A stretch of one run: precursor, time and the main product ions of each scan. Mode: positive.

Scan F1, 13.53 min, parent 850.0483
m/z|relative abundance
808.0001|100
850.0511|28
299.0600|19
371.0998|18
355.0697|15
809.0001|12
225.0438|8
445.1247|6
167.0557|6
675.9876|6
285.0060|5
563.9666|5
373.0991|5
807.9034|5
810.0007|4
359.0275|4
430.0850|4
583.9602|4
372.0970|4
359.9440|4
431.9359|3
694.0060|3

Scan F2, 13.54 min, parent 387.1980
m/z|relative abundance
387.1965|100
385.2520|48
385.2846|15
80.9476|12
329.2538|8
354.7874|8
368.3992|8
180.9184|7
385.1758|7
223.0631|7
153.9342|6
342.7747|6
190.9023|6
288.2247|5
342.1963|5
197.0794|5
239.8468|5
341.1736|5
193.0826|4
235.0354|4
367.2668|4
343.8452|3

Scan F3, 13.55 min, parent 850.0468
m/z|relative abundance
808.0032|100
850.0458|24
675.9782|17
808.9991|12
87.0426|8
563.9738|8
355.0548|8
676.9797|7
445.1313|6
317.9383|5
247.9321|5
373.0864|5
447.1247|5
357.0672|5
847.0799|5
117.0904|5
388.9959|5
846.5782|5
655.9689|4
356.0664|4
175.1341|4
251.0126|4

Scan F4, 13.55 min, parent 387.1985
m/z|relative abundance
387.1999|100
329.1560|15
385.2874|13
385.2413|13
339.3461|11
126.0298|11
247.8538|11
342.1957|10
205.1636|10
226.9466|9
133.9273|8
137.0041|8
181.0487|8
118.0871|8
361.7844|8
369.1878|8
183.0602|8
202.1140|7
177.1216|7
323.0627|7
357.1306|7
371.2373|7

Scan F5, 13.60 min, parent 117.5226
m/z|relative abundance
116.9717|100
117.9767|43

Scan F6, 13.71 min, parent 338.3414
m/z|relative abundance
303.3051|100
95.0867|89
100.0751|75
240.9803|70
170.1580|68
209.9888|66
121.0986|64
209.0778|64
127.1137|61
209.1934|61
85.1036|59
125.0185|59
115.9611|57
226.2216|57
263.1276|57
97.0634|55
125.0550|55
191.0042|55
227.0902|55
321.3191|52
137.0423|48
151.0948|48

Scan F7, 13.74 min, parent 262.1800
m/z|relative abundance
262.1816|100
206.1240|8
165.0917|6
161.0977|5
217.8898|4
115.9638|4
204.1078|3
192.8701|3
246.9046|3
145.0380|3
205.1028|3
206.0404|3
214.0928|3
251.9078|3
235.8923|3

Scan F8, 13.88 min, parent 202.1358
m/z|relative abundance
120.0573|100
202.1379|62
133.9740|33
177.9757|24
122.0537|23
82.9428|17
121.0624|14
179.9823|14
128.9854|10
151.9845|10
161.9745|10
134.0341|8
197.9916|7
160.9668|6
145.0991|6

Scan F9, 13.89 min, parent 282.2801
m/z|relative abundance
282.2812|100
280.2724|18
93.0668|15
223.2405|13
279.9103|13
85.0280|12
97.1030|11
151.0320|11
134.0958|11
165.9220|11
233.8995|10
237.1488|10
80.9492|10
259.9063|10
82.9369|9
210.8857|9
266.1915|9
98.9166|8
261.8714|8
181.8898|7

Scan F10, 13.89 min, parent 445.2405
m/z|relative abundance
445.2384|100
443.3291|30
399.2283|18
80.9469|12
209.1021|12
218.0623|11
211.1662|9
443.2892|9
206.8728|7
101.0709|7
235.1294|6
165.0827|6
387.0562|6
277.0686|6
387.2019|6
205.0752|5
231.2058|5
380.0144|5
219.0593|5
298.9536|5
315.2209|5
290.8628|4

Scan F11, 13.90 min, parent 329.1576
m/z|relative abundance
329.1557|100
283.1514|29
327.1793|28
163.1043|17
140.0738|15
125.0189|13
286.9132|13
327.3798|13
327.2413|12
253.0055|12
280.1600|12
281.8980|11
229.0726|11
245.8774|10
327.3390|10
246.8654|10
98.9189|9
179.0677|9
212.8765|8
255.1254|8
263.8927|8
272.0792|8

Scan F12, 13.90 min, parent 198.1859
m/z|relative abundance
198.1845|100
80.9474|39
175.9935|14
83.0900|12
82.9444|11
158.0051|8
138.1335|7
139.1111|6
179.9744|5

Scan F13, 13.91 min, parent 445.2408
m/z|relative abundance
445.2376|100
443.3315|19
443.2932|15
107.9606|10
369.2017|10
208.9151|9
270.1520|9
169.1261|8
270.0793|8
354.2205|7
80.9445|7
387.2134|7
443.2221|7
163.9109|7
265.8572|7
350.0019|7
420.2386|7
310.1394|6
400.2366|6
187.9873|6
271.1125|6
426.9171|6

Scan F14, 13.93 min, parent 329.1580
m/z|relative abundance
329.1590|100
137.0538|19
197.0768|17
327.2085|14
169.1384|13
327.1728|13
242.8889|12
327.1274|12
212.8759|12
245.8861|11
277.8398|10
262.9024|10
270.2781|9
287.1875|9
253.9020|9
286.9159|9
207.1719|8
277.0200|8
267.8939|8
269.1819|8
129.0679|7
217.9762|7

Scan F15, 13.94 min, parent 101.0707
m/z|relative abundance
101.0717|100
98.0072|11
90.9484|5

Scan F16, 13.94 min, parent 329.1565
m/z|relative abundance
329.1577|100
283.1513|23
263.8918|22
327.2118|18
302.6794|15
165.1129|14
296.1054|14
267.1236|14
225.1138|14
214.1284|13
80.9469|12
196.8664|12
240.8763|11
152.0514|11
195.0614|11
247.8570|11
197.0809|10
203.0540|10
209.0822|10
258.8849|10
289.2752|10
198.0764|9

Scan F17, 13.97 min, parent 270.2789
m/z|relative abundance
270.2756|100
156.1059|8
191.1090|7
227.2591|7
226.2535|7
80.9445|6
197.1490|6
210.8814|6
185.0718|5
140.9040|5
230.1390|5
173.1044|5
188.1454|5
189.0556|5
121.1000|4
268.2584|4
213.8363|3
255.0962|3
212.1518|3

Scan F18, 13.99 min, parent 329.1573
m/z|relative abundance
329.1568|100
327.1384|26
327.2235|16
263.8925|14
327.1695|13
158.1913|12
207.1366|10
327.3964|10
134.9665|9
169.0885|9
253.1258|9
269.1292|9
268.1535|8
97.0637|7
235.8950|7
255.9463|7
268.3026|7
283.1540|7
200.8565|7
281.8914|7
232.0969|6
233.8825|5

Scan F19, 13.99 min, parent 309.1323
m/z|relative abundance
309.1313|100
80.9498|27
270.2805|21
121.1108|20
307.1415|15
268.2929|12
289.1823|12
84.0421|12
133.1024|12
291.1591|12
271.2668|11
140.9022|10
191.8936|10
285.0395|10
100.0824|10
121.0279|10
228.1648|10
152.0194|9
303.3539|9
237.2161|9

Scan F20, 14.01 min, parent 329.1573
m/z|relative abundance
329.1544|100
327.1796|25
263.8875|18
327.1432|16
190.9096|15
265.8960|14
80.9464|14
253.9089|13
246.2152|12
166.1097|11
235.8920|11
282.9076|11
261.1296|11
286.9065|10
176.1042|10
248.8620|10
270.2817|9
209.1170|9
90.9761|8
97.0992|8
195.0943|8
195.1384|8

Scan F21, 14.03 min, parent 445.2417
m/z|relative abundance
445.2394|100
443.2468|23
443.3296|17
399.2337|16
400.2432|13
240.8444|12
443.1797|12
442.2706|11
161.0187|11
388.9905|11
443.2937|11
443.3634|11
267.0404|10
329.1770|10
219.0054|9
296.1575|9
358.9651|9
203.1249|9
399.2765|9
125.0167|8
204.9166|8
241.0920|8

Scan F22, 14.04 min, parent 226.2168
m/z|relative abundance
226.2161|100
184.2035|38
179.9832|37
161.9694|31
117.9776|18
184.9869|16
181.9741|12
140.9895|12
143.9611|12
202.9893|10
186.0589|10
144.1235|9
161.0953|9
99.9689|7
123.0783|7
86.0609|7
90.9769|7
167.0616|7
82.9454|6
143.1161|6
114.9578|6
169.0765|5

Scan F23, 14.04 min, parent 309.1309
m/z|relative abundance
309.1276|100
80.9468|48
82.9446|20
179.0672|18
270.2816|17
181.0885|13
307.1512|13
154.1673|12
166.0979|12
307.0265|12
123.9403|10
266.9926|9
137.1344|9
229.0073|8
292.0986|8
251.2688|8
291.2675|8
220.1255|8
239.1261|8
140.0668|7
307.1931|7
98.9649|7

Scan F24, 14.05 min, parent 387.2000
m/z|relative abundance
387.1985|100
385.2608|37
385.1748|15
385.2126|11
190.9028|11
329.1540|9
339.3519|8
123.0493|8
80.9475|8
245.1216|7
283.1616|6
385.1003|6
93.0304|6
259.0026|6
300.1113|6
147.0033|6
343.1816|6
82.9443|5
201.0394|5
321.9366|5
385.1321|5
266.1745|5

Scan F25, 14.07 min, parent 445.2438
m/z|relative abundance
98.9208|100
443.2630|85
443.3006|67
168.9867|61
209.0765|61
168.1310|59
390.1931|59
420.7065|57
121.0265|52
399.2313|52
258.8044|50
259.0886|50
195.0984|48
196.1414|48
360.1827|48
96.9210|46
251.0172|46
311.1481|46
315.1806|46
369.1831|46
235.1298|43
309.0657|43

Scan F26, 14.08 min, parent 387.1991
m/z|relative abundance
387.1965|100
385.2541|51
385.1775|16
341.1905|15
80.9500|12
281.2097|9
116.8904|8
385.1156|8
138.0651|7
350.0217|7
155.1389|7
327.1322|7
329.1632|6
331.1911|6
385.3192|6
197.0730|6
220.8914|5
285.1039|5
338.2050|5
350.0993|5
366.9878|5
367.2703|5

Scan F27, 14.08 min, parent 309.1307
m/z|relative abundance
309.1315|100
80.9483|49
270.2834|33
82.9424|24
268.3022|22
268.7832|18
87.0466|17
273.1414|16
307.1829|15
123.0396|15
158.9211|15
120.0414|14
249.1481|13
137.0578|12
249.2549|11
249.1078|9
256.0805|9
138.9089|8
307.2178|8
251.0015|7
307.1380|7
121.0317|6

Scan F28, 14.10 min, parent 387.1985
m/z|relative abundance
387.2018|100
385.2499|34
190.9747|10
137.0630|9
385.2152|9
80.9485|9
139.0795|8
341.2087|7
85.1034|7
368.0098|6
385.1311|6
138.9020|5
168.0356|5
196.8692|5
229.9603|5
251.1174|5
345.1101|5
347.0475|5
351.1821|5
195.0524|5
286.9848|5
299.1446|5

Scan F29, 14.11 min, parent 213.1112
m/z|relative abundance
130.0845|100
170.1858|23
213.1123|20
83.0822|13
149.9390|10
197.1130|7
97.0642|7
123.1157|7
190.9614|7
97.1046|7
130.0583|6
189.9642|6
105.0761|5
153.1637|5
182.1000|5
131.0854|5
211.0923|4
131.9767|3

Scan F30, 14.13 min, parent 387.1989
m/z|relative abundance
387.1967|100
385.2562|37
385.2131|13
341.1891|13
385.3040|13
385.1692|12
288.7837|10
80.9480|9
339.3364|9
327.1685|9
335.2103|9
293.2223|8
213.0272|8
197.0781|8
181.0808|7
369.1668|7
243.1566|7
320.1884|6
356.9404|6
307.0106|6
342.1939|6
151.0384|6

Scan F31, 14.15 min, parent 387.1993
m/z|relative abundance
387.1942|100
385.2549|92
385.1809|16
341.1911|15
168.1371|12
239.1864|11
271.0854|11
296.1956|9
179.1020|9
268.0422|9
239.1257|8
135.0253|8
137.0573|8
311.1450|8
329.1515|8
364.0365|8
197.0739|7
258.9681|7
237.0296|7
206.8910|6
255.1141|6
327.1136|6

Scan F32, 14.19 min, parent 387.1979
m/z|relative abundance
387.1996|100
385.2536|38
385.1950|20
385.2855|19
341.2006|12
123.0410|11
325.1538|9
158.9664|8
177.9769|8
188.0627|8
205.1921|7
218.9825|7
144.0986|6
193.1943|6
327.0757|6
163.0757|5
176.9720|5
190.8961|5
235.1292|5
343.1938|5
329.1648|5
347.8711|5

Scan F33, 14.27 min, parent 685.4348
m/z|relative abundance
685.4316|100
683.3777|11
664.4594|9
232.9575|8
682.7603|7
313.7329|7
514.2689|6
681.7720|6
175.0956|6
175.1415|6
412.2038|6
662.9889|6
80.9446|6
525.3848|6
587.5482|6
210.0864|6
245.1105|6
403.2726|6
127.1501|5
421.2026|5
453.2911|5
647.3850|5

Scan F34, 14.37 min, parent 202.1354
m/z|relative abundance
120.0553|100
202.1349|68
133.9734|16
179.9780|14
174.9991|12
151.9832|9
125.1301|9
161.9543|8
115.9817|7
179.9483|7
131.9722|6
161.9718|6
182.9579|6
82.9470|5

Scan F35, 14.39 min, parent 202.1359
m/z|relative abundance
120.0570|100
202.1369|67
161.9732|9
151.9899|8
114.9500|7
145.9862|7
98.0698|6
140.9575|5
197.9871|5
179.9763|5
133.9742|5
178.9575|5
106.0652|4

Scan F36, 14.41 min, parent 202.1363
m/z|relative abundance
120.0557|100
202.1332|83
82.9450|17
145.9847|15
182.9570|12
133.9912|10
197.9917|9
174.9989|8
178.9571|8
97.0639|8
161.9105|8
133.9733|7
135.9878|7
161.9850|7
122.0574|7
177.9816|6
162.9667|6

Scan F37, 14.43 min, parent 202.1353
m/z|relative abundance
120.0574|100
202.1353|56
82.9425|9
109.0300|8
156.9959|7
115.9752|7
147.1339|6
151.9863|6
135.9914|6
173.0883|6
161.9693|6
114.0894|5
197.9722|5
122.0536|5
179.9821|4
177.9562|4
196.9764|4

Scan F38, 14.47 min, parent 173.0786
m/z|relative abundance
173.0777|100
90.9777|12
148.9334|11
114.0715|9
158.9578|9
155.0607|7
169.9488|7
133.9374|6

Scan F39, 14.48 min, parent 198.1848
m/z|relative abundance
198.1875|100
80.9474|54
82.9455|23
83.0854|22
191.9506|11
113.9819|10
156.1712|10
157.1767|10
129.9829|9
155.9727|9
175.9867|7
139.1342|6
111.0835|6
139.1531|6
140.0605|5

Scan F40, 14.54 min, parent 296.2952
m/z|relative abundance
296.2944|100
254.2823|53
111.1134|15
257.1077|13
164.9149|10
230.0061|10
256.2865|10
128.0359|9
172.0860|9
254.8572|9
137.0617|9
96.9224|8
153.1663|8
154.9958|8
97.1011|7
279.2220|7
155.0655|7
226.9549|7
237.1096|6
80.9487|6
90.9777|6
235.1914|5

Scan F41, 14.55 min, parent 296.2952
m/z|relative abundance
296.2982|100
158.9654|12
254.2832|11
163.0723|10
228.9174|10
252.8724|9
97.0912|9
235.0129|9
257.1063|9
240.1548|9
165.0737|8
237.1103|8
208.9078|8
125.1353|8
186.2191|8
188.9854|8
90.9519|7
226.9564|7
257.9795|7
280.2207|7
90.9853|6
294.2820|6

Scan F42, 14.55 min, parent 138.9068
m/z|relative abundance
80.9479|100
124.0689|10
138.9087|5

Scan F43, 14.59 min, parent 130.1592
m/z|relative abundance
130.1582|100
106.0114|11

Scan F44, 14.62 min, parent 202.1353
m/z|relative abundance
120.0577|100
202.1346|55
122.0543|16
150.9752|8
142.1624|7
98.0599|5
143.1517|3
177.9769|3
159.9410|3
121.0572|3
179.9764|3
133.9736|3
146.0753|3
89.0363|3
198.2258|2
161.9728|2

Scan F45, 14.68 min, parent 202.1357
m/z|relative abundance
120.0570|100
202.1327|59
122.0528|9
177.9552|7
156.9846|7
155.9735|6
160.9430|4
159.9511|3
159.9698|3
179.9258|3
141.9366|3
130.0937|2
177.9798|2
133.9770|2
121.8352|2
145.1014|2

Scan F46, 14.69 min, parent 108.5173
m/z|relative abundance
88.0040|100
87.0042|42
99.9500|42
90.9046|28

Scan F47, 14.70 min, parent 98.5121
m/z|relative abundance
87.0058|100
97.0099|93
96.0104|85
88.0032|25
86.0079|18
95.0115|14
77.9994|12

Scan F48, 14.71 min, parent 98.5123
m/z|relative abundance
96.0084|100
87.0051|76
97.0100|71
88.0049|23
93.0109|8
77.9981|7
78.9999|7
95.0119|5

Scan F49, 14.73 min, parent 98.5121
m/z|relative abundance
96.0096|100
87.0038|60
97.0091|55
88.0051|13
86.0061|4
86.9397|4
77.9973|3
76.9992|3
95.0108|3
95.9657|2

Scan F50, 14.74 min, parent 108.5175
m/z|relative abundance
98.0135|100
87.0045|80
86.0063|71
96.0094|61
95.0106|30
107.0172|21
106.0171|12
78.0017|11
99.0236|9
105.0061|7
86.0777|6
97.0127|5
88.0037|5
94.0112|4
84.0051|4
97.9525|4
77.0005|4
100.0221|4
93.0086|4
98.1301|3

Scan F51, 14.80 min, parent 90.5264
m/z|relative abundance
87.0048|100
88.0236|33
88.0054|17
79.0183|10
89.0001|3

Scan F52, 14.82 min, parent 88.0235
m/z|relative abundance
86.0049|100
74.9359|30

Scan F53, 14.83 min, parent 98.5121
m/z|relative abundance
96.0092|100
87.0043|79
97.0108|18
88.0061|7
77.9996|6
95.0117|5
86.0055|4
90.9463|3
88.8777|2

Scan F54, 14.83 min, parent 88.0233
m/z|relative abundance
86.0081|100
86.5060|28
86.3421|17
80.0622|14

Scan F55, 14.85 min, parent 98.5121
m/z|relative abundance
87.0045|100
96.0092|85
90.9483|8
97.0106|4
95.0116|4
77.9989|4
86.0067|3
88.0033|2

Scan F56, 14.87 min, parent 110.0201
m/z|relative abundance
87.0044|100
96.0094|79
99.0129|29
77.9994|8
105.0149|7
95.0114|6
98.0148|5
86.0066|4
108.0181|3
97.0095|3
99.9475|2
90.9462|2

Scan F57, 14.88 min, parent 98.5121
m/z|relative abundance
87.0043|100
96.0095|99
97.0098|7
86.0068|6
90.9473|5
77.9990|5
95.0121|4

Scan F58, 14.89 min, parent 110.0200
m/z|relative abundance
87.0043|100
96.0098|82
99.0133|29
105.0151|13
77.9988|9
86.0066|5
95.0115|5
99.9473|5
98.0142|4
97.0108|3

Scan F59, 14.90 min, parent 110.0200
m/z|relative abundance
87.0043|100
96.0092|69
99.0130|25
86.0062|9
77.9990|8
105.0148|8
98.0146|6
95.0114|4
97.0108|4
99.9486|4
108.0179|3
106.0153|2
90.9473|2

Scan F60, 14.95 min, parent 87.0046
m/z|relative abundance
87.0046|100
78.0005|6
74.9371|3
79.0021|1
84.9584|1
76.9983|1
85.0062|1
76.9330|1

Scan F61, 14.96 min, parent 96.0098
m/z|relative abundance
87.0045|100
96.0100|78
86.0069|32
90.9485|20
77.9985|8
83.0761|3
90.8946|3
87.0709|2
94.0126|2

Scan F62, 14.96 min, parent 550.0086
m/z|relative abundance
526.9925|100
538.5009|80
539.0020|26
527.4933|17
133.9697|13
115.9593|11
539.4996|11
537.5038|7
525.9953|7
528.0003|6
184.9537|4
537.9979|4
545.9548|4
454.9312|3
151.9794|3
517.9915|3
540.5031|3
113.9631|3
537.0023|2
453.9441|2
321.9301|2

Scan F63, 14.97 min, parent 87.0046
m/z|relative abundance
87.0045|100
77.9984|9
84.9597|4
82.9972|3
74.9424|1

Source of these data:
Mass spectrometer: maXis
Run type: blank
Project: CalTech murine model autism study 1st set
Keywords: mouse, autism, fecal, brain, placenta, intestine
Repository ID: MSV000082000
